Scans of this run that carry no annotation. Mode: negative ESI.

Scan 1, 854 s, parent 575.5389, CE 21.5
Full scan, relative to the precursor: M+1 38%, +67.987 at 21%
266.248 -> 2
270.282 -> 1
499.524 -> 1
529.533 -> 100

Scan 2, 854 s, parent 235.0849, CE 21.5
70.019 -> 100
89.924 -> 13
90.932 -> 39
93.894 -> 9
102.932 -> 22
103.919 -> 14
106.928 -> 17
113.948 -> 10
119.093 -> 13
128.984 -> 17
145.016 -> 62
146.959 -> 32
171.905 -> 11
173.011 -> 15
178.038 -> 14

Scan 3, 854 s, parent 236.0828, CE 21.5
70.931 -> 16
70.935 -> 28
83.976 -> 8
91.930 -> 20
103.919 -> 16
107.925 -> 13
145.930 -> 12
174.009 -> 30
176.025 -> 69
178.040 -> 100
236.083 -> 20

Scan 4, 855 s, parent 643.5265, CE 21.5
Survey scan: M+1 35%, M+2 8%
68.994 -> 13
112.984 -> 100

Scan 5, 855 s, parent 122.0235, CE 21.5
68.846 -> 100
75.805 -> 4
94.028 -> 15
95.704 -> 3
97.264 -> 5
97.269 -> 8
102.861 -> 4
122.023 -> 50

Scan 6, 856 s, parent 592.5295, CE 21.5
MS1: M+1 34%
61.987 -> 100
71.042 -> 10
71.047 -> 11
71.050 -> 9
165.829 -> 5
251.923 -> 5
261.250 -> 5
396.425 -> 5

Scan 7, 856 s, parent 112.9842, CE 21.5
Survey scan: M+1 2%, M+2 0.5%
59.049 -> 1
68.994 -> 100
112.984 -> 9

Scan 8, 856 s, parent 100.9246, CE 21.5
99.924 -> 31
100.925 -> 30
100.932 -> 100
101.023 -> 1

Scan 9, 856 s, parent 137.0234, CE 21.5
93.033 -> 87
108.020 -> 13
137.024 -> 100

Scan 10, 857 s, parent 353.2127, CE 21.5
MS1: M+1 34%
71.042 -> 10
71.046 -> 9
71.050 -> 6
85.864 -> 4
88.083 -> 4
257.009 -> 4
353.213 -> 100

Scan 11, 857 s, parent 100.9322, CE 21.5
97.268 -> 1
100.932 -> 100

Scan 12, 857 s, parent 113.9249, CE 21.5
54.963 -> 1
68.994 -> 62
69.998 -> 61
97.930 -> 13
113.925 -> 100

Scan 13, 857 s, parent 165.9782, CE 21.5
97.268 -> 3
130.050 -> 1
165.978 -> 100

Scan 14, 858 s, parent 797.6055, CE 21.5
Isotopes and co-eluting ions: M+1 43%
81.956 -> 6
168.042 -> 2
219.218 -> 2
241.217 -> 25
274.146 -> 1
288.293 -> 72
300.677 -> 1
448.284 -> 1
466.294 -> 6
616.620 -> 1
737.448 -> 2
737.584 -> 100

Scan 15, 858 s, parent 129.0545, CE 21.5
65.925 -> 30
84.984 -> 37
85.028 -> 98
99.060 -> 28
99.924 -> 100
101.023 -> 26
129.054 -> 40

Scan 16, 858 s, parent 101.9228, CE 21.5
57.033 -> 4
99.924 -> 100
101.923 -> 67

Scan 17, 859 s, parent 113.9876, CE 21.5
57.033 -> 3
59.049 -> 3
68.994 -> 100
69.998 -> 92
97.930 -> 23
113.988 -> 14

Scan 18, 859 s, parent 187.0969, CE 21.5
115.919 -> 3
125.096 -> 49
142.897 -> 10
143.898 -> 6
158.892 -> 14
159.893 -> 14
187.097 -> 100

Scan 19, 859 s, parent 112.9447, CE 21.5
59.049 -> 1
68.994 -> 100
70.052 -> 1

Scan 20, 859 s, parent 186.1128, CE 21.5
91.968 -> 4
125.096 -> 55
142.898 -> 7
158.891 -> 18
186.113 -> 100

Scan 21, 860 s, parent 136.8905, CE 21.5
63.979 -> 3
74.951 -> 3
93.033 -> 35
136.891 -> 100

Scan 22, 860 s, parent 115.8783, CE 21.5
70.721 -> 11
99.924 -> 100
115.878 -> 6

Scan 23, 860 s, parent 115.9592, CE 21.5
71.042 -> 6
99.924 -> 100
115.960 -> 5

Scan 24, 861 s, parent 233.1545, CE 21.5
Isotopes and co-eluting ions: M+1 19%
51.025 -> 1
54.038 -> 1
83.049 -> 1
109.000 -> 1
187.943 -> 1
188.942 -> 1
233.154 -> 100

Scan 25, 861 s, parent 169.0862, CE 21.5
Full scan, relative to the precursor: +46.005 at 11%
71.049 -> 9
91.902 -> 5
97.064 -> 7
107.146 -> 5
123.080 -> 6
125.060 -> 12
125.096 -> 100
169.086 -> 48

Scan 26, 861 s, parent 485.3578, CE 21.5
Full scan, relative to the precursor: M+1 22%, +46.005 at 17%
53.930 -> 6
70.896 -> 8
70.901 -> 3
88.924 -> 2
94.969 -> 2
163.033 -> 18
262.749 -> 2
359.237 -> 2
457.364 -> 12
485.357 -> 100

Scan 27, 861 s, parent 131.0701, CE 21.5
58.005 -> 4
85.064 -> 10
87.044 -> 22
98.937 -> 6
99.924 -> 28
113.925 -> 100
131.070 -> 23

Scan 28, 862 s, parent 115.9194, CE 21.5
99.924 -> 11
115.919 -> 100

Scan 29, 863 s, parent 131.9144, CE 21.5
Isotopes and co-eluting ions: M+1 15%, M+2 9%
99.924 -> 7
100.932 -> 5
115.878 -> 1
115.919 -> 100

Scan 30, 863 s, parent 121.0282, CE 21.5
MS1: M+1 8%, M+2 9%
70.016 -> 4
70.020 -> 25
94.028 -> 4
121.028 -> 100

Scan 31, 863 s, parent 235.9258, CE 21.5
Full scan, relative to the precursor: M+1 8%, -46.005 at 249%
60.042 -> 8
69.913 -> 56
69.917 -> 29
70.926 -> 7
75.903 -> 8
91.930 -> 27
103.919 -> 25
107.925 -> 12
174.009 -> 27
176.024 -> 80
178.040 -> 100
190.927 -> 18
231.951 -> 9

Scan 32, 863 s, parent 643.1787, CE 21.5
68.994 -> 14
75.879 -> 1
100.932 -> 9
112.984 -> 100
115.919 -> 17
158.974 -> 37
182.884 -> 1
420.126 -> 1
430.222 -> 1
571.690 -> 2

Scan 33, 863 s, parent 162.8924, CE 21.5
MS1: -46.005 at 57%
101.923 -> 4
116.927 -> 3
118.923 -> 7
118.991 -> 14
119.049 -> 6
162.893 -> 100

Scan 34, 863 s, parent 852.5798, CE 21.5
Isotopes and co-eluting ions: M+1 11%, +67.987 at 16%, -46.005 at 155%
61.965 -> 9
71.043 -> 40
71.047 -> 21
71.050 -> 17
79.930 -> 10
92.924 -> 9
111.012 -> 10
154.116 -> 10
163.033 -> 100
164.035 -> 9
246.279 -> 10
369.064 -> 10
806.569 -> 22

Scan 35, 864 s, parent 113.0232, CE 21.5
59.049 -> 1
68.994 -> 100

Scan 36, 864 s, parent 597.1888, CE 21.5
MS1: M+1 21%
100.932 -> 17
112.117 -> 4
112.984 -> 17
115.919 -> 55
121.855 -> 4
139.121 -> 4
158.975 -> 100
231.885 -> 4
337.828 -> 6
364.047 -> 4
536.943 -> 4

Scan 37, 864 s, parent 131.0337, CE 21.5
52.998 -> 5
55.900 -> 4
59.012 -> 5
85.064 -> 12
87.044 -> 33
98.938 -> 5
99.924 -> 29
113.925 -> 100
131.034 -> 13

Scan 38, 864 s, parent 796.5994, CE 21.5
74.035 -> 4
80.943 -> 3
109.006 -> 3
184.812 -> 4
217.060 -> 4
241.217 -> 38
281.775 -> 4
287.286 -> 85
288.293 -> 23
300.852 -> 3
310.826 -> 3
386.250 -> 4
466.293 -> 9
736.578 -> 100
737.582 -> 29

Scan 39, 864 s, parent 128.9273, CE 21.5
84.984 -> 25
85.028 -> 79
99.924 -> 100
101.023 -> 23

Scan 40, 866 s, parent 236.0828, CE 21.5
68.969 -> 10
88.054 -> 11
91.047 -> 9
91.930 -> 23
103.919 -> 21
107.925 -> 16
145.929 -> 18
174.009 -> 29
176.025 -> 76
178.040 -> 100
190.927 -> 10
236.084 -> 22

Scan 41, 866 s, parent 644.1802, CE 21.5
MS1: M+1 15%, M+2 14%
68.032 -> 8
82.886 -> 8
100.932 -> 26
112.984 -> 59
115.920 -> 40
116.919 -> 18
135.002 -> 8
158.974 -> 100
159.975 -> 28
477.911 -> 10
540.315 -> 10

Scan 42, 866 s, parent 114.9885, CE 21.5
68.994 -> 21
70.025 -> 7
70.029 -> 9
97.930 -> 12
99.924 -> 100
114.988 -> 2

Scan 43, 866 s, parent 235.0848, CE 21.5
50.019 -> 20
50.909 -> 17
90.932 -> 48
93.864 -> 20
102.932 -> 49
128.984 -> 38
140.116 -> 21
145.016 -> 100
146.959 -> 44
175.809 -> 21
176.025 -> 32
178.041 -> 33
219.126 -> 41

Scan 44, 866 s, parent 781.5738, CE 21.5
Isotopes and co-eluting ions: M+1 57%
89.035 -> 4
142.115 -> 3
201.906 -> 3
241.217 -> 27
288.293 -> 100
348.265 -> 4
385.882 -> 4
405.221 -> 4
510.284 -> 4
703.058 -> 4
781.574 -> 92

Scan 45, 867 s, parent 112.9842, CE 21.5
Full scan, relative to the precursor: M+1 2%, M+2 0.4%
59.049 -> 1
68.994 -> 100
70.446 -> 1
112.984 -> 9

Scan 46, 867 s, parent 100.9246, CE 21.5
83.930 -> 2
98.040 -> 2
100.925 -> 100

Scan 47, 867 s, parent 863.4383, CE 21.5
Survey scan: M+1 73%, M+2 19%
117.082 -> 4
186.167 -> 4
270.966 -> 10
312.025 -> 5
452.172 -> 6
453.170 -> 5
453.281 -> 11
508.200 -> 6
509.200 -> 8
511.211 -> 32
527.208 -> 8
533.196 -> 7
535.214 -> 13
554.205 -> 8
555.203 -> 100
579.203 -> 41
771.425 -> 52

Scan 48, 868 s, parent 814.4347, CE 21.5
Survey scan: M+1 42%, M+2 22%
71.044 -> 13
71.048 -> 9
72.067 -> 3
141.959 -> 5
196.894 -> 6
279.233 -> 6
314.927 -> 3
328.297 -> 3
441.462 -> 3
455.240 -> 4
712.493 -> 6
736.298 -> 4
754.392 -> 31
796.422 -> 8
814.434 -> 100

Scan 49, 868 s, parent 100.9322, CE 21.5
58.966 -> 1
70.948 -> 1
100.932 -> 100

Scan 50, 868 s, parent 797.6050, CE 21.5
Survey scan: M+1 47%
71.066 -> 1
81.951 -> 1
81.956 -> 5
241.217 -> 24
287.288 -> 1
288.293 -> 78
448.285 -> 2
466.294 -> 6
737.584 -> 100

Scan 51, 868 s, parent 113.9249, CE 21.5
59.049 -> 4
68.994 -> 68
69.998 -> 58
97.930 -> 11
113.925 -> 100

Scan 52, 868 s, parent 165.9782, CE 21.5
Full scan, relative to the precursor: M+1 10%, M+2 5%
95.916 -> 1
165.978 -> 100

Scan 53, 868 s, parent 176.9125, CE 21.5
53.008 -> 29
53.011 -> 36
69.017 -> 24
85.028 -> 33
100.932 -> 61
115.919 -> 100
133.028 -> 68
133.065 -> 47

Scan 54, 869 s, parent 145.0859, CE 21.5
83.049 -> 5
99.080 -> 2
99.924 -> 5
100.932 -> 42
101.060 -> 6
101.933 -> 3
115.919 -> 100
116.920 -> 11
116.927 -> 4
127.039 -> 1
132.922 -> 2
145.086 -> 4

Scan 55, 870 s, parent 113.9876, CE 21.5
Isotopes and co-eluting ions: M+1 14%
68.994 -> 100
69.998 -> 87
84.867 -> 3
97.930 -> 15
113.988 -> 21

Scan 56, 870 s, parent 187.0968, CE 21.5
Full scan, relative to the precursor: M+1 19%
57.959 -> 2
59.012 -> 2
116.927 -> 2
125.096 -> 47
126.099 -> 3
142.897 -> 6
143.898 -> 6
158.892 -> 8
159.893 -> 13
187.097 -> 100

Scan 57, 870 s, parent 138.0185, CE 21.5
56.088 -> 3
94.036 -> 3
108.020 -> 9
111.009 -> 3
138.019 -> 100

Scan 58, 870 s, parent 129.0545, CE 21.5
51.076 -> 24
58.983 -> 26
85.028 -> 100
99.924 -> 35
101.023 -> 33
120.056 -> 28
129.055 -> 57

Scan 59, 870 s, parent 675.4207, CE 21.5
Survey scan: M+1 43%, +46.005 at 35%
75.048 -> 1
100.079 -> 1
147.056 -> 1
163.033 -> 100
272.198 -> 1
381.167 -> 2
409.159 -> 5
511.380 -> 2
614.561 -> 1
647.427 -> 2
675.423 -> 20

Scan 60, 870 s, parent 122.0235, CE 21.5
51.059 -> 11
89.123 -> 10
94.028 -> 35
95.013 -> 11
122.023 -> 100

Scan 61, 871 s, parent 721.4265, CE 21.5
152.995 -> 7
163.033 -> 5
171.005 -> 2
255.233 -> 100
391.225 -> 9
465.262 -> 5
483.272 -> 5
675.424 -> 5

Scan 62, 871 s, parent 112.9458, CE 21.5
59.049 -> 1
68.994 -> 100

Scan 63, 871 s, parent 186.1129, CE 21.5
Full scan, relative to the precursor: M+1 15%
64.989 -> 4
93.924 -> 3
125.096 -> 51
142.122 -> 4
142.897 -> 6
158.892 -> 15
177.987 -> 3
186.113 -> 100

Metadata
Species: Solanum lycopersicum
Mass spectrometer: Thermo Q Exactive Plus Orbitrap
Preparation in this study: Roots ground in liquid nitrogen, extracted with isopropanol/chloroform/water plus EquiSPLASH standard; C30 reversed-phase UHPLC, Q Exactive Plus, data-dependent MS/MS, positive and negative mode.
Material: roots
Treatment: control (no waterlogging)
Strain: Moneymaker
Method: C30 reversed phase, negative mode
Extract: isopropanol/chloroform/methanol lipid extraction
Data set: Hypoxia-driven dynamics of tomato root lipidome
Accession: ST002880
